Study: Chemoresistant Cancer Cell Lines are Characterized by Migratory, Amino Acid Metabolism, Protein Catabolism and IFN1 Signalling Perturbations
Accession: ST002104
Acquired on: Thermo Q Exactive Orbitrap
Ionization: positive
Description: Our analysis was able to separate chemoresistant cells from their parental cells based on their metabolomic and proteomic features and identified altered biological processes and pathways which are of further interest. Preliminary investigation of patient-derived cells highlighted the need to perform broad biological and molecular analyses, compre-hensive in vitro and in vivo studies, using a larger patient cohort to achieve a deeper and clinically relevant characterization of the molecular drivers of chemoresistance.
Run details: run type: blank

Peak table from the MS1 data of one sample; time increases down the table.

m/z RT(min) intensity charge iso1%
330.264 27.08 6.5e5 - -
212.123 27.08 6.4e5 - -
254.939 27.08 6.2e5 - -
311.945 27.08 5.8e5 - -
131.970 27.08 5.1e5 - -
168.069 27.08 4.6e5 - -
212.135 27.08 4.4e5 - -
276.160 27.08 3.0e5 - -
198.944 27.08 2.9e5 - -
236.006 27.08 2.7e5 - -
130.086 27.08 2.4e5 - -
120.081 27.08 2.2e5 - -
125.108 27.08 2.1e5 - -
153.860 27.08 2.1e5 - -
346.982 27.09 1.1e6 - -
233.967 27.09 6.3e5 - -
427.932 27.09 6.0e5 - -
194.085 27.09 5.8e5 - -
193.988 27.09 4.9e5 - -
312.986 27.09 4.5e5 - -
195.122 27.09 4.5e5 - -
442.970 27.09 3.4e5 - -
370.982 27.09 2.7e5 - -
407.932 27.09 2.6e5 - -
124.097 27.09 2.3e5 - -
423.275 27.09 2.0e5 - -
159.113 27.09 1.8e5 - -
204.123 27.09 1.7e5 - -
257.152 27.11 1.0e6 - -
250.994 27.11 5.4e5 - -
149.014 27.11 4.2e5 - -
242.175 27.11 3.5e5 - -
168.123 27.11 2.7e5 - -
257.968 27.11 2.4e5 - -
271.227 27.12 9.5e5 - -
131.118 27.12 5.7e5 - -
155.107 27.12 4.4e5 - -
128.071 27.12 2.8e5 - -
174.001 27.14 7.0e5 - -
198.001 27.14 5.2e5 - -
449.912 27.14 4.5e5 - -
178.086 27.14 4.0e5 - -
286.958 27.14 3.5e5 - -
240.132 27.14 3.1e5 - -
286.237 27.14 2.8e5 - -
249.185 27.16 6.8e5 - -
317.287 27.16 5.1e5 - -
447.915 27.16 5.0e5 - -
155.990 27.16 4.3e5 - -
102.091 27.16 4.1e5 - -
467.300 27.16 3.8e5 - -
428.275 27.16 3.5e5 - -
295.238 27.17 8.1e5 - -
394.315 27.17 6.3e5 - -
308.280 27.17 5.1e5 - -
216.196 27.17 4.2e5 - -
113.071 27.17 3.5e5 - -
304.248 27.19 1.2e6 - -
199.169 27.19 9.5e5 - -
223.096 27.19 8.8e5 - -
227.213 27.19 7.7e5 - -
343.154 27.20 9.0e5 - -
342.265 27.20 8.8e5 - -
352.305 27.20 5.7e5 - -
220.133 27.20 5.5e5 - -
244.227 27.20 5.1e5 - -
120.024 27.20 4.9e5 - -
121.019 27.20 4.4e5 - -
234.185 27.20 3.9e5 - -
360.181 27.22 1.2e6 - -
370.233 27.22 7.8e5 - -
177.055 27.22 5.2e5 - -
85.189 27.22 4.1e5 - -
151.097 27.22 4.0e5 - -
212.165 27.23 8.5e5 - -
163.133 27.23 7.2e5 - -
261.160 27.23 6.4e5 - -
453.611 27.25 4.1e5 - -
238.180 27.25 4.0e5 - -
119.040 27.26 1.2e6 - -
313.176 27.26 6.5e5 - -
114.091 27.28 1.2e6 - -
343.305 27.28 1.0e6 - -
340.204 27.28 8.5e5 - -
97.684 27.28 7.7e5 - -
460.293 27.28 5.5e5 - -
340.424 27.28 5.1e5 - -
299.258 27.29 7.4e5 - -
273.237 27.31 8.4e5 - -
258.242 27.31 6.3e5 - -
106.086 27.31 6.1e5 - -
196.170 27.32 9.7e5 - -
227.218 27.32 7.7e5 - -
155.118 27.34 6.3e5 - -
454.848 27.35 1.2e6 - -
497.338 27.35 1.2e6 - -
277.230 27.35 9.5e5 - -
100.109 27.35 8.3e5 - -
227.139 27.35 7.9e5 - -
453.101 27.35 7.4e5 - -
